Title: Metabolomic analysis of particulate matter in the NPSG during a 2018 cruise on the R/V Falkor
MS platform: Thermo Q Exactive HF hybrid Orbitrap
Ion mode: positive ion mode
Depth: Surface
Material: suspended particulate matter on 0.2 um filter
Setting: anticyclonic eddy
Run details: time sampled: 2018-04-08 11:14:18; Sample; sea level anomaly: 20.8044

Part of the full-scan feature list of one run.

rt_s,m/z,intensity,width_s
413,324.166,4.4e4,6
414,122.032,1.9e5,13
414,244.118,8.4e4,98
414,295.191,6.5e4,77
414,172.133,6.2e4,28
414,116.119,5.7e4,9
415,182.081,5.7e4,20
416,83.015,8.8e4,113
416,105.074,5.9e4,44
416,118.123,5.3e4,38
417,90.056,8.7e4,378
417,167.143,7.2e4,83
417,88.051,5.2e4,17
417,183.029,1.3e5,57
417,189.124,6.9e4,12
417,83.086,5.8e4,17
418,244.191,6.6e4,5
418,329.196,5.6e4,29
418,277.090,5.4e4,6
418,89.060,5.3e4,9
418,144.085,5.1e4,6
419,381.231,5.4e4,10
419,71.050,5.3e4,59
419,348.238,5.1e4,15
420,140.004,6.2e4,34
420,97.102,4.3e4,10
421,354.213,5.5e4,23
421,394.208,5.4e4,12
421,120.973,4.9e4,4
422,228.135,2.0e5,15
422,63.064,1.5e5,360
422,313.001,8.3e4,34
422,125.130,8.1e4,16
422,155.982,5.6e4,10
422,139.087,4.8e4,13
423,354.051,7.8e4,318
426,198.124,1.6e5,16
426,240.123,6.1e4,53
426,138.100,5.5e4,8
426,119.069,5.3e4,20
426,344.207,5.1e4,14
427,142.086,6.4e4,53
427,154.050,4.9e4,12
427,336.166,4.7e4,19
427,160.133,1.1e5,20
427,225.021,1.0e5,54
427,239.022,8.3e4,36
427,313.045,6.8e4,22
427,142.055,6.7e4,73
427,448.255,5.8e4,19
427,232.191,5.5e4,19
427,313.144,5.2e4,13
427,110.105,4.8e4,16
428,199.042,7.4e4,84
428,200.092,5.5e4,13
428,404.264,5.3e4,24
428,341.159,4.1e4,8
429,123.117,2.1e5,17
429,259.154,5.8e4,20
429,281.175,5.6e4,16
429,330.191,5.4e4,20
429,220.155,5.2e4,34
429,140.038,4.9e4,9
431,103.087,4.8e4,11
432,122.105,5.6e4,15
433,146.081,2.3e5,67
433,213.112,1.5e5,81
433,262.129,5.6e4,12
433,158.027,5.5e4,11
433,193.086,4.9e4,15
433,277.200,4.7e4,5
433,235.133,4.6e4,6
434,152.128,5.6e4,19
434,107.050,5.5e4,15
434,283.116,5.2e4,12
434,197.081,4.8e4,16
434,134.081,4.7e4,13
434,198.113,4.5e4,13
435,156.079,4.6e4,6
436,408.260,5.8e4,11
436,222.149,5.1e4,22
437,83.086,5.0e4,14
442,147.081,4.7e4,19
443,93.041,5.4e4,16
443,140.004,4.6e4,12
444,284.099,7.2e4,13
444,317.160,5.1e4,10
444,126.092,4.5e4,10
445,155.054,2.1e5,5
445,109.076,2.0e5,4
445,117.103,2.0e5,5
445,84.056,1.3e5,6
445,203.092,8.1e4,138
445,126.896,7.3e4,20
445,112.040,7.2e4,60
445,139.087,6.2e4,24
445,124.898,5.1e4,13
445,167.118,4.8e4,5
446,399.755,5.8e4,18
446,243.159,4.7e4,11
446,157.170,4.0e4,11
447,176.128,1.8e5,16
447,145.050,1.5e5,18
447,186.160,7.0e4,87
447,288.862,4.3e4,12
448,241.960,6.8e4,33
448,180.045,6.8e4,103
448,205.122,4.8e4,9
448,277.199,4.5e4,6
448,281.175,4.0e4,10
448,283.907,1.8e5,27
448,229.978,1.4e5,28
448,202.967,1.4e5,31
448,228.982,1.3e5,33
448,76.103,1.1e5,14
448,285.905,1.0e5,27
448,360.238,5.1e4,26
448,300.181,5.0e4,9
449,366.051,9.9e4,14
449,395.759,6.1e4,20
449,188.952,5.7e4,25
449,145.086,5.2e4,7
450,226.983,1.2e5,28
450,228.131,5.9e4,34
450,237.112,4.9e4,14
451,225.079,1.2e5,16
451,397.757,9.2e4,27
451,346.186,5.2e4,6
451,200.128,4.1e4,10
452,142.052,2.1e5,106
452,158.154,1.5e5,131
452,247.101,9.9e4,17
452,281.909,8.5e4,27
452,242.880,8.1e4,25
452,184.133,6.1e4,13
452,243.958,6.1e4,31
452,281.138,5.9e4,26
452,286.165,5.9e4,32
452,152.128,5.2e4,9
452,200.934,5.0e4,15
453,154.072,1.4e5,14
453,221.154,4.7e4,13
453,193.086,4.6e4,6
453,313.144,4.5e4,15
453,279.159,4.5e4,26
453,378.249,4.3e4,5
454,187.108,9.1e4,19
456,64.017,5.6e4,44
456,172.181,5.0e4,9
457,182.081,2.4e5,53
457,118.123,5.2e4,10
457,126.092,4.5e4,16
457,344.207,4.3e4,7
458,204.965,1.6e5,30
458,84.012,1.2e5,100
458,416.178,7.7e4,12
458,242.947,6.0e4,17
458,140.079,5.2e4,31
458,267.122,5.0e4,19
458,198.089,4.9e4,10
458,147.081,4.5e4,16
458,390.249,4.1e4,7
458,252.144,4.1e4,14
458,136.076,1.1e5,41
458,313.001,6.7e4,25
459,220.118,1.1e5,157
459,181.127,8.8e4,22
459,157.097,5.8e4,10
459,96.089,5.3e4,43
459,153.066,4.9e4,10
459,317.160,4.8e4,25
459,101.080,4.7e4,10
459,329.196,4.3e4,16
459,110.069,4.2e4,7
461,124.038,8.8e4,67
461,84.056,4.9e4,30
462,140.004,4.0e4,11
462,155.982,3.9e4,6
463,117.103,4.5e4,12
463,240.143,3.6e4,5
464,177.058,2.1e5,17
464,303.155,1.5e5,16
464,259.129,9.5e4,19
464,130.050,7.5e4,99
464,168.044,7.2e4,38
464,274.129,5.4e4,20
464,165.055,5.2e4,34
464,169.069,4.2e4,14
465,102.022,7.1e4,68
465,93.041,5.8e4,127
465,269.035,5.6e4,15
465,107.050,4.5e4,22
466,152.074,9.9e4,15
466,172.133,9.0e4,45
466,126.041,7.7e4,103
466,88.040,6.1e4,51
466,285.030,6.1e4,14
467,87.056,5.0e4,16
467,286.165,4.8e4,11
468,85.029,5.0e4,28
